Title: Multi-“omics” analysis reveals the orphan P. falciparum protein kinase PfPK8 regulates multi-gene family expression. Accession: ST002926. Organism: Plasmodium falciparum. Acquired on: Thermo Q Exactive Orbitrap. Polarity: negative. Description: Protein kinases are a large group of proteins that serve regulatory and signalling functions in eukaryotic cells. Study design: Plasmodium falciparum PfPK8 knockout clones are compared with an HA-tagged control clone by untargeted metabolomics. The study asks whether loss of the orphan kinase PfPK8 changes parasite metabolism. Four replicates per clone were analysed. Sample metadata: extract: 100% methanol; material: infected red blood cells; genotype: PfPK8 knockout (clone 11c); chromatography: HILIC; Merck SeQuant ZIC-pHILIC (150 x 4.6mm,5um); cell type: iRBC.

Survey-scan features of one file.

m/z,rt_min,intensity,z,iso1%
156.943,26.44,8.8e4,-,-
643.795,26.44,7.8e4,-,-
442.852,26.51,8.0e4,-,-
291.895,26.51,7.6e4,-,-
450.842,26.51,7.0e4,-,-
462.847,26.51,6.0e4,2,35
515.829,26.51,5.1e4,-,-
356.885,26.53,9.0e4,2,40
112.975,26.55,1.2e5,-,-
409.867,26.55,8.1e4,-,-
336.888,26.57,9.5e4,2,26
408.855,26.57,8.7e4,-,-
344.877,26.57,8.7e4,-,-
364.873,26.57,7.9e4,-,-
311.892,26.57,6.6e4,-,-
352.894,26.57,6.0e4,-,-
250.921,26.58,8.9e4,2,23
397.859,26.58,8.3e4,-,-
417.856,26.58,8.0e4,-,-
222.915,26.58,6.6e4,-,-
328.877,26.58,6.5e4,-,-
375.869,26.58,6.4e4,-,-
355.873,26.60,1.0e5,-,-
628.771,26.60,7.2e4,-,-
500.819,26.60,6.3e4,-,-
112.997,26.60,5.5e4,-,-
562.798,26.60,4.8e4,-,-
416.842,26.62,2.6e5,-,-
350.870,26.62,2.1e5,-,-
456.834,26.62,9.3e4,-,-
181.072,26.62,9.0e4,-,-
90.971,26.62,8.8e4,-,-
522.806,26.62,8.7e4,-,-
96.960,26.62,6.3e4,-,-
164.035,26.62,5.7e4,-,-
244.906,26.64,3.0e5,-,-
310.878,26.64,2.6e5,-,-
538.780,26.64,5.6e4,-,-
516.793,26.64,5.5e4,-,-
288.896,26.64,4.9e4,-,-
